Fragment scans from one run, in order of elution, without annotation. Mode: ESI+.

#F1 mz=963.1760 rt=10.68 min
top (above 50% of base peak): m/z 961.168,959.647,960.644,960.141
mid (5-20%): m/z 960.067,960.274,623.993,337.101,960.573,371.238

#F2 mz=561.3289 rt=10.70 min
top (above 50% of base peak): m/z 559.520
mid (5-20%): m/z 561.326,559.384

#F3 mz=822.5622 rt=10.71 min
top (above 50% of base peak): m/z 822.561
high (20-50%): m/z 820.232,820.543
mid (5-20%): m/z 820.908,819.891,117.094,803.557,812.341,818.601,802.880

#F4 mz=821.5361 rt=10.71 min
top (above 50% of base peak): m/z 821.547
high (20-50%): m/z 819.901
mid (5-20%): m/z 87.043,819.586,818.912,371.244,819.094,525.361,818.581,604.408

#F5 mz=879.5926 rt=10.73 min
top (above 50% of base peak): m/z 879.593
high (20-50%): m/z 877.947
mid (5-20%): m/z 843.568,877.601,877.654,876.292,877.899,196.187,822.219,489.300

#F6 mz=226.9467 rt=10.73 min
top (above 50% of base peak): m/z 90.976
mid (5-20%): m/z 158.965,158.946,118.967,158.877,211.134
low (below 5%): m/z 179.987,177.981,186.975,163.962

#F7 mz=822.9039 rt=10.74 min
top (above 50% of base peak): m/z 820.557,820.233
high (20-50%): m/z 820.913,821.235,821.055,819.893,802.881,87.043
mid (5-20%): m/z 819.612,821.171

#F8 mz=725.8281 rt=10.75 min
top (above 50% of base peak): m/z 725.830
high (20-50%): m/z 685.437
mid (5-20%): m/z 723.839,723.502,723.162,87.044,724.167,686.437,117.090,81.031

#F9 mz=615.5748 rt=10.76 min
top (above 50% of base peak): m/z 615.579
high (20-50%): m/z 612.397
mid (5-20%): m/z 613.343,87.042,613.405,612.889,613.290,168.075,226.956
low (below 5%): m/z 276.960

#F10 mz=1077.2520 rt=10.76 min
top (above 50% of base peak): m/z 1075.725,1077.245
high (20-50%): m/z 1074.265
mid (5-20%): m/z 1073.238,1073.757,1074.754,1052.715,1075.274,1074.647
low (below 5%): m/z 1053.245

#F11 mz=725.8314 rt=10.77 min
top (above 50% of base peak): m/z 725.830
mid (5-20%): m/z 685.435,723.164,723.833,723.497,724.172,215.143,686.442
low (below 5%): m/z 87.045,117.089

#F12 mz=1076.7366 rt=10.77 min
top (above 50% of base peak): m/z 1076.739
mid (5-20%): m/z 1074.248,1073.236,1053.210,1073.750,1074.725,1074.762,1052.715,1053.721,203.126

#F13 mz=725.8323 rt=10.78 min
top (above 50% of base peak): m/z 725.830
mid (5-20%): m/z 685.435,724.173,723.496,723.841,723.159,686.440
low (below 5%): m/z 117.092,175.133,267.176

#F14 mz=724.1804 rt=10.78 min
top (above 50% of base peak): m/z 685.439,724.175,686.442
high (20-50%): m/z 87.044,117.091,720.481,721.507,563.378,467.311,389.252

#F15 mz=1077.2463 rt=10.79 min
top (above 50% of base peak): m/z 1077.246,1075.722
mid (5-20%): m/z 1074.270,1073.753,1074.767,1073.254,1075.236,337.102,1053.723
low (below 5%): m/z 437.292

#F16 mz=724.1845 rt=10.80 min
top (above 50% of base peak): m/z 685.436,724.181
high (20-50%): m/z 686.443,87.045,117.093,721.514,721.478
mid (5-20%): m/z 305.881,438.292,722.514

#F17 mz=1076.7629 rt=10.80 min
top (above 50% of base peak): m/z 1074.263,1074.766,1073.242
high (20-50%): m/z 1073.751,186.121,1048.794,1047.727,195.140,338.112,679.467

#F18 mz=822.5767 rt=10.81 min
top (above 50% of base peak): m/z 822.572
high (20-50%): m/z 820.576
mid (5-20%): m/z 820.910,820.221,87.044,821.051,802.891,819.892,803.230,795.548

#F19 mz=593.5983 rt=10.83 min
top (above 50% of base peak): m/z 310.311,593.594
high (20-50%): m/z 311.313,327.335
mid (5-20%): m/z 309.328,591.363,590.732,590.543,101.070,252.975

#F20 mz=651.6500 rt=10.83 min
top (above 50% of base peak): m/z 337.104
high (20-50%): m/z 338.108
mid (5-20%): m/z 648.438,649.412
low (below 5%): m/z 648.777,339.111,649.125

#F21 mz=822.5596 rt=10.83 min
top (above 50% of base peak): m/z 822.563
high (20-50%): m/z 820.570
mid (5-20%): m/z 820.226,820.901,819.590,337.105,615.580,331.219,820.427,786.014

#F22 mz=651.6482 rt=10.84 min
top (above 50% of base peak): m/z 337.107
mid (5-20%): m/z 338.108,648.439,649.409
low (below 5%): m/z 648.116,648.779,206.140,648.361

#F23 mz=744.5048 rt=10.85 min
top (above 50% of base peak): m/z 744.497
high (20-50%): m/z 725.509,725.822,726.168,741.987
mid (5-20%): m/z 724.809,742.506,87.046,200.952,304.273

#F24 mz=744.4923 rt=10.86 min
top (above 50% of base peak): m/z 744.502
high (20-50%): m/z 725.494,742.848,742.505
mid (5-20%): m/z 725.832,741.500,226.950,87.044,726.163,726.503

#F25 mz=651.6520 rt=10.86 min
top (above 50% of base peak): m/z 337.104
high (20-50%): m/z 338.108
mid (5-20%): m/z 648.437,648.098
low (below 5%): m/z 300.214,649.411,339.109,649.313

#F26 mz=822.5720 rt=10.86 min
top (above 50% of base peak): m/z 822.565
high (20-50%): m/z 820.546
mid (5-20%): m/z 820.916,819.601,467.301,821.065,467.817,117.094,726.514,818.901

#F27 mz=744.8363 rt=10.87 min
top (above 50% of base peak): m/z 744.831
high (20-50%): m/z 742.849,725.500,726.166,725.840,743.187
mid (5-20%): m/z 87.043,742.525,81.031,743.095

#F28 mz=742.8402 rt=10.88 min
top (above 50% of base peak): m/z 742.839,200.123,741.192,87.044,739.810,615.587,417.246,740.538
high (20-50%): m/z 392.019,203.130

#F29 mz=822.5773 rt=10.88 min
top (above 50% of base peak): m/z 822.567
high (20-50%): m/z 820.564
mid (5-20%): m/z 821.068,820.913,820.240,819.916,226.951,795.545,615.587,818.910

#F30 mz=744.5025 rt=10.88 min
top (above 50% of base peak): m/z 744.496
high (20-50%): m/z 742.847
mid (5-20%): m/z 725.835,742.512,726.166,87.043,725.489,200.124,229.151,316.203

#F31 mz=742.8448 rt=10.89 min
top (above 50% of base peak): m/z 742.845,87.044,740.514
high (20-50%): m/z 725.843,101.096,739.006,337.103,226.953,673.034,81.032

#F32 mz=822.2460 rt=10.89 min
top (above 50% of base peak): m/z 822.235
high (20-50%): m/z 820.578
mid (5-20%): m/z 820.239,380.256,819.899,337.111,818.899,795.548,818.580,409.267

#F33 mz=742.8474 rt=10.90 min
top (above 50% of base peak): m/z 742.843,87.044,725.499
high (20-50%): m/z 739.546,287.182,175.138,739.490,727.392,726.068,741.319

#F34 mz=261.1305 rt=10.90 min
top (above 50% of base peak): m/z 261.131
mid (5-20%): m/z 90.971,228.895,90.962
low (below 5%): m/z 91.985,187.068

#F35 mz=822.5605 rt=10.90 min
top (above 50% of base peak): m/z 822.569
high (20-50%): m/z 820.917,820.589
mid (5-20%): m/z 821.056,819.902,117.092,87.042,820.238
low (below 5%): m/z 698.502,818.726

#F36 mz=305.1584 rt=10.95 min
top (above 50% of base peak): m/z 305.158
mid (5-20%): m/z 303.139,128.986
low (below 5%): m/z 212.257,281.898,221.023,114.137,239.081,213.239

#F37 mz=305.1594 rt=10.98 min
top (above 50% of base peak): m/z 305.158
low (below 5%): m/z 280.894,276.176,276.970,301.911,191.181,282.883,262.973,303.150,91.056

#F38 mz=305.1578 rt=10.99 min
top (above 50% of base peak): m/z 305.155
mid (5-20%): m/z 212.240,303.146
low (below 5%): m/z 213.245,205.123,183.039,245.044,135.003,91.034,303.189

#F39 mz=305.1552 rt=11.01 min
top (above 50% of base peak): m/z 305.158
low (below 5%): m/z 238.936,303.143,133.998,213.007,303.208,212.237,242.844,169.080

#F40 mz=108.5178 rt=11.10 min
top (above 50% of base peak): m/z 87.004,96.009
high (20-50%): m/z 86.006,98.012,95.011,77.998
mid (5-20%): m/z 90.948,105.015,90.903,104.017

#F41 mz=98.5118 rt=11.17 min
top (above 50% of base peak): m/z 96.009,87.005
mid (5-20%): m/z 90.947,97.010,77.997,88.006
low (below 5%): m/z 86.010

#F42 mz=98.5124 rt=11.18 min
top (above 50% of base peak): m/z 87.005,96.009
mid (5-20%): m/z 97.010,90.949,86.005,77.999
low (below 5%): m/z 77.001

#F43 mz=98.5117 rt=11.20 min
top (above 50% of base peak): m/z 96.010,87.005
high (20-50%): m/z 97.011
mid (5-20%): m/z 90.949,88.003,74.952
low (below 5%): m/z 77.998,96.985

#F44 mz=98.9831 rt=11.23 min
top (above 50% of base peak): m/z 98.984,87.005
high (20-50%): m/z 96.009
mid (5-20%): m/z 77.998,90.948
low (below 5%): m/z 97.011,80.973

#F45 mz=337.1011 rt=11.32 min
top (above 50% of base peak): m/z 337.104
high (20-50%): m/z 330.848
mid (5-20%): m/z 98.984
low (below 5%): m/z 250.882,312.842,332.885,268.893,265.893,250.855,296.888

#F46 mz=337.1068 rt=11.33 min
top (above 50% of base peak): m/z 337.105
mid (5-20%): m/z 330.847,98.984,312.835
low (below 5%): m/z 294.831,250.881,314.866,253.869,291.882,288.901

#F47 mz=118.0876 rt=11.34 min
top (above 50% of base peak): m/z 118.086
mid (5-20%): m/z 93.013,76.932,85.947,91.954
low (below 5%): m/z 113.965

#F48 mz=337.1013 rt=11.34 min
top (above 50% of base peak): m/z 337.104
mid (5-20%): m/z 330.843,250.879,312.834
low (below 5%): m/z 268.894,98.979,332.843,270.848,295.885,232.868

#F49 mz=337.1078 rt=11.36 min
top (above 50% of base peak): m/z 337.105
mid (5-20%): m/z 330.846
low (below 5%): m/z 312.834,98.983,232.870,314.876,250.874,168.818,273.889,324.384

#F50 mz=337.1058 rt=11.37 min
top (above 50% of base peak): m/z 337.106
mid (5-20%): m/z 330.847
low (below 5%): m/z 98.986,312.835,250.879,314.871,268.892,188.926,266.218,300.877

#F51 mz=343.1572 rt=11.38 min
top (above 50% of base peak): m/z 163.075
high (20-50%): m/z 105.033
mid (5-20%): m/z 164.082,256.940
low (below 5%): m/z 163.119,320.840,283.835,136.936,163.145,309.878

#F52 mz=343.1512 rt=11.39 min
top (above 50% of base peak): m/z 163.075
high (20-50%): m/z 105.034
mid (5-20%): m/z 164.078,283.031,106.042,307.863
low (below 5%): m/z 340.878,214.873,307.380,247.877

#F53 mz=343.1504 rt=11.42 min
top (above 50% of base peak): m/z 163.075
high (20-50%): m/z 105.033
mid (5-20%): m/z 164.078,287.864
low (below 5%): m/z 163.045,258.888,271.191,318.912,283.959,225.911

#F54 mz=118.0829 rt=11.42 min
top (above 50% of base peak): m/z 118.086
mid (5-20%): m/z 94.944,94.925,113.963,76.936

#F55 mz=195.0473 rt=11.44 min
top (above 50% of base peak): m/z 170.915,188.925
high (20-50%): m/z 133.088,189.926,131.959,135.041,175.921,190.963,109.950,149.070

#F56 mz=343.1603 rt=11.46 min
top (above 50% of base peak): m/z 163.076
high (20-50%): m/z 105.034
mid (5-20%): m/z 164.080
low (below 5%): m/z 281.882,324.889,318.893

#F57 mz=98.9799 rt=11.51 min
top (above 50% of base peak): m/z 96.009,87.004
mid (5-20%): m/z 90.950,96.084,97.008,89.944,84.947

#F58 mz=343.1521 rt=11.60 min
top (above 50% of base peak): m/z 163.076
mid (5-20%): m/z 105.034,164.080
low (below 5%): m/z 336.853,149.060,163.036,106.035,244.950,303.860

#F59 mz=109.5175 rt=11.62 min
top (above 50% of base peak): m/z 87.004,96.009
mid (5-20%): m/z 99.952,95.013,107.030,105.015,97.008,90.948

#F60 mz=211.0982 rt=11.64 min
top (above 50% of base peak): m/z 149.060
high (20-50%): m/z 105.034
mid (5-20%): m/z 188.926,168.918,149.011,178.999,150.064,168.011,170.086,189.964

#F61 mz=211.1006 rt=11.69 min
top (above 50% of base peak): m/z 149.061
high (20-50%): m/z 105.035
mid (5-20%): m/z 207.955,180.090,186.953,150.061,188.914,106.038,170.918
low (below 5%): m/z 95.084

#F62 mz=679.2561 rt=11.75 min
top (above 50% of base peak): m/z 365.136
high (20-50%): m/z 337.102,366.139
mid (5-20%): m/z 149.060,640.155,589.089,337.135,338.116,572.747,367.139

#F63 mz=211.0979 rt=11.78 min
top (above 50% of base peak): m/z 149.060
high (20-50%): m/z 105.033
mid (5-20%): m/z 188.927,207.980,106.039,177.008,190.051,162.897,204.976,84.959

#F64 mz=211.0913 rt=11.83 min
top (above 50% of base peak): m/z 149.059
high (20-50%): m/z 105.034
mid (5-20%): m/z 151.048,165.012,204.983,211.091,154.947,188.928,187.958,190.968

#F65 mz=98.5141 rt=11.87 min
top (above 50% of base peak): m/z 87.004,96.010
high (20-50%): m/z 88.003
mid (5-20%): m/z 80.970

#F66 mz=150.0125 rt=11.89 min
top (above 50% of base peak): m/z 105.034
high (20-50%): m/z 150.015
mid (5-20%): m/z 89.060,90.905

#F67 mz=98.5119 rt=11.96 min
top (above 50% of base peak): m/z 96.011,87.003
high (20-50%): m/z 90.953,89.941

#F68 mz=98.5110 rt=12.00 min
top (above 50% of base peak): m/z 87.003
mid (5-20%): m/z 96.008

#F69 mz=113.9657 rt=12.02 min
top (above 50% of base peak): m/z 90.947,113.963
high (20-50%): m/z 100.944
mid (5-20%): m/z 108.961,85.065

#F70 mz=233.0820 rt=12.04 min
top (above 50% of base peak): m/z 233.079
high (20-50%): m/z 215.027
mid (5-20%): m/z 188.927,209.061,86.994,210.938,131.017,225.996,191.944,201.000

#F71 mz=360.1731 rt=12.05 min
top (above 50% of base peak): m/z 163.073
high (20-50%): m/z 105.033,164.079
mid (5-20%): m/z 352.831,275.957,264.971,330.271,221.275,314.879,329.809

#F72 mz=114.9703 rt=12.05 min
top (above 50% of base peak): m/z 90.947
mid (5-20%): m/z 100.945,108.957,74.939,109.963

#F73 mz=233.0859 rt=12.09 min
top (above 50% of base peak): m/z 210.935,209.065,105.034
high (20-50%): m/z 132.153,211.933,218.081,215.019,230.080,179.001,192.986

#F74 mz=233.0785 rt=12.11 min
top (above 50% of base peak): m/z 233.076
high (20-50%): m/z 209.068
mid (5-20%): m/z 211.940,105.035,169.910,209.932,197.941,150.075,149.127,215.034

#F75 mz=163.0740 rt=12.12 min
top (above 50% of base peak): m/z 163.076
high (20-50%): m/z 105.035
mid (5-20%): m/z 118.966,119.977,139.050,80.948,159.982,115.963,151.052,117.978

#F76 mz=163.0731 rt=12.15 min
top (above 50% of base peak): m/z 163.077
high (20-50%): m/z 105.031
mid (5-20%): m/z 117.976,132.021,161.064,81.073,159.965,116.971,99.042
low (below 5%): m/z 123.081

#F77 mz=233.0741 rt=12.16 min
top (above 50% of base peak): m/z 211.943,197.010,188.187,186.929,105.034,215.043,190.071,98.103,214.910,209.063

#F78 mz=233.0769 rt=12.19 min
top (above 50% of base peak): m/z 233.077
mid (5-20%): m/z 105.033,215.025,163.069,197.012,209.062,102.052,204.023,204.947
low (below 5%): m/z 102.968

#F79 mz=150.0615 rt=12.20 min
top (above 50% of base peak): m/z 150.063,105.033
high (20-50%): m/z 77.037
mid (5-20%): m/z 126.971,104.973,122.016,104.006,106.038,125.965

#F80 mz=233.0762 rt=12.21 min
top (above 50% of base peak): m/z 233.078
mid (5-20%): m/z 215.023,105.032,188.018,209.071,188.927,212.844,105.045,191.060,208.949

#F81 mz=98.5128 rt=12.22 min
top (above 50% of base peak): m/z 96.010
high (20-50%): m/z 87.004,88.004
mid (5-20%): m/z 90.947,95.012

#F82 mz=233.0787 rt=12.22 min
top (above 50% of base peak): m/z 233.081
high (20-50%): m/z 209.064
mid (5-20%): m/z 105.034,210.932,197.018,127.077,211.932,160.994,165.048,218.059

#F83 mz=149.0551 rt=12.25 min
top (above 50% of base peak): m/z 105.034
mid (5-20%): m/z 87.036,146.002,146.033,77.040,133.927,130.081
low (below 5%): m/z 104.026,122.019,95.050

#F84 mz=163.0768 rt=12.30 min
top (above 50% of base peak): m/z 163.076
high (20-50%): m/z 105.033
mid (5-20%): m/z 139.980,126.068,104.980,138.984,160.056,114.975,119.975,99.041

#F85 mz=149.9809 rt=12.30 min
top (above 50% of base peak): m/z 105.034
mid (5-20%): m/z 106.037,77.038,122.018,108.961

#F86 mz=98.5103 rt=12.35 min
top (above 50% of base peak): m/z 96.009
high (20-50%): m/z 87.004
mid (5-20%): m/z 88.008,95.013,77.996,97.009,90.939

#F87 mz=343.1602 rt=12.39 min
top (above 50% of base peak): m/z 163.076,105.034
mid (5-20%): m/z 164.077,283.025
low (below 5%): m/z 329.871,100.991,294.871,296.102,313.203,173.062

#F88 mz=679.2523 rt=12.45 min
top (above 50% of base peak): m/z 365.136,337.102
high (20-50%): m/z 366.139
mid (5-20%): m/z 338.109,587.259,516.938,301.255,558.864,593.854,514.230

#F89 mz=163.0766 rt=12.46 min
top (above 50% of base peak): m/z 163.076
high (20-50%): m/z 105.033
mid (5-20%): m/z 104.989,134.047
low (below 5%): m/z 106.041,145.037

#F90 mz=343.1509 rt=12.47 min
top (above 50% of base peak): m/z 163.075
high (20-50%): m/z 105.034
mid (5-20%): m/z 164.078,215.129,343.146,283.026,125.023,169.991
low (below 5%): m/z 283.864,261.973

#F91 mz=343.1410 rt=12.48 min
top (above 50% of base peak): m/z 163.075
mid (5-20%): m/z 164.077,105.035,106.038
low (below 5%): m/z 285.882,301.292

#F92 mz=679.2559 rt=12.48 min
top (above 50% of base peak): m/z 365.135,337.104
high (20-50%): m/z 366.137
mid (5-20%): m/z 338.110,543.798,572.946,365.066,246.026,367.133,485.767

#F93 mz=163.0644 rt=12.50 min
top (above 50% of base peak): m/z 105.032
mid (5-20%): m/z 117.978,106.959,139.051,146.106,135.990,147.081,106.927

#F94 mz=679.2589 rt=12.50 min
top (above 50% of base peak): m/z 365.136
high (20-50%): m/z 337.103,366.136
mid (5-20%): m/z 338.097,521.553,444.013,433.781,85.062,215.024,523.866

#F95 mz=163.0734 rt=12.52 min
top (above 50% of base peak): m/z 163.075
high (20-50%): m/z 105.034
mid (5-20%): m/z 148.075,136.962,160.070,160.978,121.104,77.040,84.956,117.980

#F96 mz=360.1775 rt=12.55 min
top (above 50% of base peak): m/z 163.075
mid (5-20%): m/z 105.033,294.879,302.864,337.026,165.082,181.086,285.894,355.903,244.850

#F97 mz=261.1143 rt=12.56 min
top (above 50% of base peak): m/z 261.110
mid (5-20%): m/z 214.922,215.022,211.006,237.921,200.051,251.168,190.970,241.078,163.081

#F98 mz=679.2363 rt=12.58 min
top (above 50% of base peak): m/z 365.133,337.106
mid (5-20%): m/z 366.139,105.031,338.106,398.057,83.020,646.465,337.066,149.065

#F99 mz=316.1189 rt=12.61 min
top (above 50% of base peak): m/z 149.060
mid (5-20%): m/z 150.063,105.034

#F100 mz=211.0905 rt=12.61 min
top (above 50% of base peak): m/z 149.061
high (20-50%): m/z 105.033
mid (5-20%): m/z 170.915,199.082,186.961,175.977,168.922,198.988,149.034,143.996

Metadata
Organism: Homo sapiens
Mass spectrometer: maXis
Study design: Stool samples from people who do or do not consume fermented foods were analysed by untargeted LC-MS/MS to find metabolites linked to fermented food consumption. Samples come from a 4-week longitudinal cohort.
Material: feces
Study: Danone fermentation study
